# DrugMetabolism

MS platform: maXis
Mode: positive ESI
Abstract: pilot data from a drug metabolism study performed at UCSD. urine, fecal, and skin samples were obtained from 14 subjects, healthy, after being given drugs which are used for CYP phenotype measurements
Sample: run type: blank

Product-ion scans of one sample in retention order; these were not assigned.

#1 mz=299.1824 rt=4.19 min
dominant (50-100%) | 299.183
minor (4-15%) | 296.903	222.991	232.040	233.969	265.130	133.083	243.976	129.090	133.058	285.976	253.180	287.033
trace (0-4%) | 169.016	222.052	133.970

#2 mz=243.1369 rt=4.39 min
dominant (50-100%) | 243.136
minor (4-15%) | 105.032	234.922	230.084	179.988	185.979	177.934	201.079	230.062	215.010	221.881
trace (0-4%) | 146.961	241.140

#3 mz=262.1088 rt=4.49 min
dominant (50-100%) | 262.110
major (15-50%) | 257.908	117.075	204.994	221.970	225.074	169.189	205.194	215.071

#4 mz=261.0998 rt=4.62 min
dominant (50-100%) | 191.052	156.985	132.008

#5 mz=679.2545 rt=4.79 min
dominant (50-100%) | 365.138
major (15-50%) | 337.110
minor (4-15%) | 366.139	338.117	662.635	127.071	560.552	469.558	367.340	465.114	270.030
trace (0-4%) | 337.075	369.181	494.138	495.193	267.061	420.926	492.026	586.019	558.005	646.071	285.251

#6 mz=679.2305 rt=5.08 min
dominant (50-100%) | 365.138	337.102
major (15-50%) | 366.141
minor (4-15%) | 338.107	226.954	677.469	544.276	354.126	338.149	397.328	365.076	331.231	641.924	279.164	438.259	173.119
trace (0-4%) | 178.120	642.751	676.580	481.013	489.130	401.231

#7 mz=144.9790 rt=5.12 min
dominant (50-100%) | 121.963
major (15-50%) | 144.981	131.958
minor (4-15%) | 123.965
trace (0-4%) | 103.938	80.937	135.025

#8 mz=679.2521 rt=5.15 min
dominant (50-100%) | 365.138	337.105
minor (4-15%) | 338.109	366.147	636.865	501.319	582.064	363.245	508.693	365.095	676.534
trace (0-4%) | 339.113	399.066	175.133	635.196	291.798	539.879	569.199	365.190	349.193	459.119	660.476

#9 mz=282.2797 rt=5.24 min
dominant (50-100%) | 100.074	109.097	163.157	83.081	265.249	128.102	247.241	95.081	177.164	179.185
major (15-50%) | 81.061	135.118	223.212	84.092	226.221	225.112	119.084	265.281	127.115	266.255	125.092	112.115

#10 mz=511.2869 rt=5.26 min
dominant (50-100%) | 142.938
major (15-50%) | 142.915
minor (4-15%) | 180.973	511.286	267.118	461.319	160.950	137.096	201.864	500.592	181.073	337.982	265.260	419.350	469.870	261.103	481.816	489.325	508.516	173.079	228.205	313.101

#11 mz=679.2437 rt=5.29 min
dominant (50-100%) | 365.136	337.104
major (15-50%) | 366.136
minor (4-15%) | 367.146	338.112	339.104	677.492	324.012	337.070	608.117	494.656	145.097	605.547	677.441	369.383	496.267	267.903	358.233	369.337	337.187
trace (0-4%) | 253.140	424.991

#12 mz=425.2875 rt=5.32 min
dominant (50-100%) | 425.286
minor (4-15%) | 366.138	423.221	180.978	421.243	153.057	423.187	189.162	144.100	261.098	281.118	423.134	95.083	82.020
trace (0-4%) | 405.188	400.063	267.257	179.050	304.976

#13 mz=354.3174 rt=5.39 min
dominant (50-100%) | 331.303
major (15-50%) | 332.308	313.295	354.320	131.088	349.324
minor (4-15%) | 83.081	147.076	95.008	114.076	251.264	296.037	137.055	313.257	167.028	330.812	90.973	109.096	125.133	77.000	89.037	89.055

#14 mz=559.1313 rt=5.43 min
dominant (50-100%) | 559.134
minor (4-15%) | 224.066
trace (0-4%) | 373.093	337.102	301.060	357.080	371.115	200.115	506.041	119.063	317.108	439.036	295.155	368.712	557.398	225.061	537.342	226.189	252.966	289.105	195.135	217.086

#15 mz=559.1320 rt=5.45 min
dominant (50-100%) | 559.132
minor (4-15%) | 373.101
trace (0-4%) | 356.057	357.069	355.066	225.062	343.009	75.038	357.031	374.106	545.168	337.107	557.253	225.034	275.074	503.273	512.893	294.175	538.528	375.085	557.034	223.058

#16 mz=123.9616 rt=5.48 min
dominant (50-100%) | 123.961
major (15-50%) | 115.971
minor (4-15%) | 113.934	116.969

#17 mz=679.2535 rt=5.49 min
dominant (50-100%) | 365.133
major (15-50%) | 337.108	338.113
minor (4-15%) | 366.140	353.276	366.114	632.929
trace (0-4%) | 330.214	333.265	142.940	665.466	280.791	233.078	366.297	367.133	565.424	661.458	676.197	677.495	241.177	207.133	282.291

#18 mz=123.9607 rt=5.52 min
dominant (50-100%) | 123.959
major (15-50%) | 83.056	84.942	115.959

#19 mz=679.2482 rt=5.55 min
dominant (50-100%) | 365.137
major (15-50%) | 337.105	366.142
minor (4-15%) | 338.110
trace (0-4%) | 367.138	211.151	339.120	512.298	596.870	540.178	655.009	164.920	331.215	351.666	364.987	425.039	677.510	381.253	561.128	115.070	271.210	273.942

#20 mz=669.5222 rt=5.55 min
dominant (50-100%) | 669.525
major (15-50%) | 507.419	667.566
minor (4-15%) | 340.236	666.671	341.223	355.254	325.132	339.230	353.197	483.003	619.816	429.098	139.022	667.404	455.125	131.069	667.109	359.202	392.316	121.012	171.014

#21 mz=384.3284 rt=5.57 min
dominant (50-100%) | 384.330
minor (4-15%) | 287.132	325.157	367.390	339.350	215.260	239.088	162.906	95.085	324.914	366.352	365.323	382.314

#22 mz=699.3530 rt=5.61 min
dominant (50-100%) | 337.106
major (15-50%) | 338.102
minor (4-15%) | 696.634	175.132	371.122	385.305	688.389	428.016	697.448	360.226	408.264	411.037	247.139	368.177	657.673	429.058	355.062	625.773	195.174	398.092	696.591	697.397

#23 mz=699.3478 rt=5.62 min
dominant (50-100%) | 337.106
major (15-50%) | 338.111
minor (4-15%) | 117.086	699.346	697.554	680.640	696.399	386.253	696.718	211.159	696.599	214.103	179.069	603.097	676.988	697.636
trace (0-4%) | 233.178	378.196	431.256	616.443	695.954	696.646

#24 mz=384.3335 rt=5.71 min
dominant (50-100%) | 384.331
minor (4-15%) | 153.047	339.353
trace (0-4%) | 339.313	366.378	137.054	341.865	269.136	273.896	311.147	351.998	212.203	303.294	332.308	338.342	382.356	166.083	253.106	263.195	341.127	349.809	382.226

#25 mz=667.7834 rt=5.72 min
dominant (50-100%) | 667.791	339.227
major (15-50%) | 507.422	137.106	644.593	643.591	583.415	166.128	283.028	329.118	311.297	380.754	404.053	480.368	82.035	137.006	508.442	567.386	650.452	115.072	329.210	340.225

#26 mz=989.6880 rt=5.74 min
dominant (50-100%) | 989.675
major (15-50%) | 987.709
minor (4-15%) | 987.379	857.286	917.872	353.095	680.451	167.105	337.106	549.436	698.402	264.179	437.348	153.046	445.273	564.369	987.215	505.326	267.159	920.487	459.272	706.745

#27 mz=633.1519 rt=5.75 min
dominant (50-100%) | 633.149
minor (4-15%) | 373.107	223.066	631.467	355.071	357.074
trace (0-4%) | 371.091	372.104	447.118	358.065	285.007	374.109	337.144	108.084	445.118	177.101	301.068	321.177	347.257	629.636	244.174	429.327

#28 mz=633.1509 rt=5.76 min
dominant (50-100%) | 633.150
minor (4-15%) | 373.100	357.072	371.101	223.059	355.068
trace (0-4%) | 299.069	631.482	337.108	447.115	372.104	356.076	224.062	225.033	357.037	115.076	361.027	287.014	300.058	286.019	308.007	631.285

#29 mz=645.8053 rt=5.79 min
dominant (50-100%) | 337.103	117.088
major (15-50%) | 175.132	108.083	233.171	195.146	643.601	137.104
minor (4-15%) | 99.076	392.313	407.303	626.756	291.204	426.337	391.297	271.210	157.117	199.115	389.277	642.939	555.667	289.186

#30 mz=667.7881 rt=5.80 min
dominant (50-100%) | 667.788
major (15-50%) | 117.086
minor (4-15%) | 415.241	339.225	283.279	664.565	487.322	507.428	209.138	203.092	408.341	643.593	665.468	195.802	430.170	507.456	662.550	338.123	518.621	644.594	625.752	215.009
